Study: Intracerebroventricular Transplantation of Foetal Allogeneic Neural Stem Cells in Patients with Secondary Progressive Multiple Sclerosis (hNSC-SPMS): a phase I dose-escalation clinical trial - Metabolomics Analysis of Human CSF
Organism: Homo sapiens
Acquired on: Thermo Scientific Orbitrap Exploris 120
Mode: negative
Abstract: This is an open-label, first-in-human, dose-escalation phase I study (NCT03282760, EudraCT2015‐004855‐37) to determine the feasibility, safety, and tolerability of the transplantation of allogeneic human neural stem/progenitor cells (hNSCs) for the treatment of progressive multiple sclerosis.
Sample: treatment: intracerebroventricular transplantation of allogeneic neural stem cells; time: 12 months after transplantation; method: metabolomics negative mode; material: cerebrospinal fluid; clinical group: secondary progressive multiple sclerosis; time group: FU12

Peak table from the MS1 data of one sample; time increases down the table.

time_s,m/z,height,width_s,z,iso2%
42,167.0438,2.9e5,4,-,-
42,586.9553,2.2e5,1,-,-
42,822.9825,2.0e5,3,-,-
42,643.9848,1.9e5,1,-,-
42,546.9789,1.9e5,2,-,-
42,452.9959,1.8e5,2,-,-
42,236.0653,1.5e5,2,-,-
43,778.9921,5.5e5,7,1,-
43,682.9741,4.8e5,4,-,-
43,546.9625,3.5e5,4,-,-
43,124.0016,3.4e5,7,-,-
43,74.0248,2.6e5,6,-,-
43,740.9790,2.3e5,2,-,-
43,572.9754,2.3e5,5,-,-
43,754.9734,2.0e5,8,-,-
43,572.9588,1.9e5,3,-,-
43,590.9415,1.9e5,2,-,-
43,495.0061,1.2e6,6,-,-
43,844.9640,9.7e5,7,1,-
43,467.0113,5.9e5,4,-,-
43,153.0169,5.3e5,2,-,-
43,594.9897,4.3e5,7,-,-
43,567.0273,3.9e5,6,-,-
43,246.0748,3.4e5,2,-,-
43,966.9591,3.2e5,6,-,-
43,288.9894,2.9e5,4,-,-
43,382.9561,2.7e5,7,-,-
43,386.9429,2.4e5,6,-,-
43,754.9941,1.9e5,2,-,-
43,443.0135,1.7e5,2,-,-
43,616.9440,1.6e5,5,-,-
43,478.9749,1.4e6,8,-,-
43,560.9780,1.4e6,8,-,-
43,586.9743,1.3e6,6,-,-
43,591.0250,9.9e5,8,1,-
43,600.9709,8.4e5,8,-,-
43,908.9178,4.9e5,6,-,-
43,620.9679,4.9e5,6,-,-
43,926.9672,4.4e5,6,-,-
43,706.9353,4.2e5,4,-,-
43,553.9881,3.9e5,6,-,-
43,517.9581,3.8e5,4,-,-
43,316.9843,3.7e5,5,-,-
43,628.4776,3.7e5,6,-,-
43,788.9374,3.6e5,6,-,-
43,860.9950,3.2e5,4,-,-
43,794.9378,3.0e5,6,-,-
43,627.9348,2.9e5,4,-,-
43,597.9459,2.5e5,2,-,-
43,870.9403,2.2e5,7,-,-
43,936.9123,2.2e5,6,-,-
43,553.0116,2.1e5,8,-,-
43,476.9578,2.1e5,5,-,-
43,494.9952,2.0e5,6,-,-
43,304.9399,1.6e5,2,-,-
43,510.9801,1.5e5,3,-,-
43,556.9442,1.0e6,7,-,-
43,868.9252,9.2e5,6,-,-
43,550.9461,5.6e5,6,-,-
43,584.9392,5.4e5,7,-,-
43,688.9731,5.3e5,6,-,-
43,652.9444,4.9e5,6,-,-
43,630.9597,4.6e5,7,-,-
43,619.4526,3.4e5,3,-,-
43,611.4370,2.8e5,6,-,-
43,221.0019,2.8e5,5,-,-
43,490.9726,2.6e5,5,-,-
43,596.9367,2.5e5,4,-,-
43,613.9603,2.4e5,6,-,-
43,525.0166,2.4e5,4,-,-
43,835.9395,2.3e5,5,-,-
43,127.0377,2.1e5,5,-,-
43,549.0143,2.1e5,4,-,-
43,740.0035,2.1e5,6,-,-
43,606.9987,2.1e5,3,-,-
43,742.9604,1.5e5,1,-,-
44,565.9689,1.4e6,6,-,-
44,84.9907,1.3e6,6,-,-
44,75.0088,1.1e6,6,-,-
44,232.9655,1.0e6,9,-,-
44,314.9687,9.6e5,8,-,-
44,712.9348,7.3e5,6,-,-
44,354.9611,6.0e5,8,-,-
44,950.9281,5.1e5,6,-,-
44,607.4720,4.6e5,3,-,-
44,640.4581,4.5e5,6,2,-
44,726.9326,4.4e5,3,-,-
44,524.9957,4.4e5,8,-,-
44,635.9631,3.7e5,6,-,-
44,483.9658,3.6e5,3,-,-
44,803.9596,3.6e5,6,-,-
44,660.4542,3.3e5,6,-,-
44,734.9470,3.1e5,3,-,-
44,738.9135,2.9e5,6,-,-
44,408.9692,2.7e5,4,-,-
44,652.4387,2.7e5,6,-,-
44,722.4612,2.3e5,5,-,-
44,736.8961,2.3e5,6,-,-
44,860.9374,2.2e5,6,-,-
44,220.9445,1.8e5,3,-,-
44,674.4515,1.7e5,3,-,-
44,762.9609,1.4e6,6,-,-
44,182.9887,9.0e5,6,-,-
44,360.9895,8.5e5,8,-,-
44,591.9471,6.5e5,6,-,-
44,182.0128,5.3e5,8,-,-
44,566.4706,4.0e5,6,-,-
44,525.4689,2.7e5,3,-,-
44,782.9580,2.5e5,2,-,-
44,585.9650,2.5e5,5,-,-
44,880.9059,2.4e5,5,-,-
44,772.9065,2.4e5,6,-,-
44,626.9667,2.3e5,3,-,-
44,818.9270,2.2e5,6,-,-
44,561.9812,2.2e5,5,-,-
44,615.9543,2.1e5,4,-,-
44,811.8889,1.8e5,6,-,-
44,966.9016,1.8e5,2,-,-
44,183.0136,1.7e5,4,-,-
44,518.9674,8.9e5,8,-,-
44,569.9339,8.2e5,6,1,-
44,442.9927,7.9e5,7,-,-
44,436.9642,7.2e5,8,-,-
44,884.9568,6.4e5,6,1,-
44,744.9115,6.1e5,7,-,-
44,329.9877,5.0e5,6,-,-
44,611.9432,4.8e5,6,-,-
44,741.9559,4.3e5,5,-,-
44,573.9557,4.1e5,2,-,-
44,635.9910,2.9e5,6,-,-
44,326.9664,2.8e5,4,-,-
44,509.9437,2.3e5,6,-,-
44,429.0232,2.1e5,7,-,-
44,894.9017,2.0e5,6,-,-
44,650.8991,2.0e5,4,-,-
44,932.8786,1.9e5,4,-,-
44,570.4354,1.7e5,6,-,-
44,618.9511,1.1e6,6,-,-
44,802.9534,8.7e5,6,-,-
44,647.9717,8.1e5,6,-,-
44,632.9486,7.1e5,4,-,-
44,142.9962,5.6e5,7,-,-
44,667.9391,4.1e5,6,-,-
44,659.9246,3.9e5,4,1,-
44,451.9833,3.8e5,7,-,-
44,794.9096,3.4e5,5,-,-
44,658.9758,2.8e5,5,-,-
44,820.9169,2.8e5,5,-,-
44,717.9069,2.8e5,6,-,-
44,654.9212,2.7e5,7,-,-
44,582.9223,2.6e5,6,-,-
44,544.9350,2.4e5,5,-,-
44,517.4534,2.1e5,5,-,-
44,676.9638,2.1e5,1,-,-
44,428.9770,1.8e5,8,-,-
44,241.0564,1.7e5,68,-,-
44,871.8819,1.6e5,3,-,-
45,704.9191,1.4e6,6,1,-
45,91.0221,1.2e6,6,-,-
45,622.9161,1.1e6,6,1,-
45,606.9706,1.1e6,6,-,-
45,700.9539,7.3e5,6,-,-
45,426.9613,7.2e5,7,-,-
45,810.8833,5.1e5,6,-,-
45,644.9294,4.9e5,6,-,-
45,728.8804,4.2e5,6,-,-
45,580.9055,3.9e5,7,-,-
45,724.9155,3.8e5,5,-,-
45,854.9089,3.2e5,6,-,-
45,773.9059,2.9e5,2,-,-
45,850.8756,2.8e5,4,-,-
45,671.9047,2.4e5,6,-,-
45,842.8884,2.3e5,6,-,-
45,534.9412,2.3e5,1,-,-
45,346.9738,2.0e5,7,-,-
45,615.4591,2.0e5,4,-,-
45,597.9170,2.0e5,5,-,-
45,138.9989,2.0e5,5,-,-
45,974.8887,1.8e5,5,-,-
45,888.8949,1.8e5,2,-,-
45,713.9128,1.8e5,5,-,-
45,587.9535,1.5e5,4,-,-
45,659.9525,8.8e5,6,-,-
45,733.9401,7.3e5,6,-,-
45,589.9302,7.0e5,6,-,-
45,662.9086,6.8e5,6,-,-
45,100.9856,6.3e5,12,-,-
45,164.9781,4.6e5,10,-,-
45,585.9360,4.3e5,4,-,-
45,685.9309,4.0e5,6,-,-
45,546.4744,2.9e5,6,-,-
45,777.8971,2.7e5,5,-,-
45,507.9269,2.2e5,6,-,-
45,834.8440,2.1e5,6,-,-
45,479.9782,1.7e5,8,-,-
45,924.8912,1.6e5,5,-,-
45,720.9504,1.1e6,6,-,-
45,671.9331,7.3e5,6,-,-
45,606.9422,5.1e5,6,-,-
45,753.9362,4.6e5,6,-,-
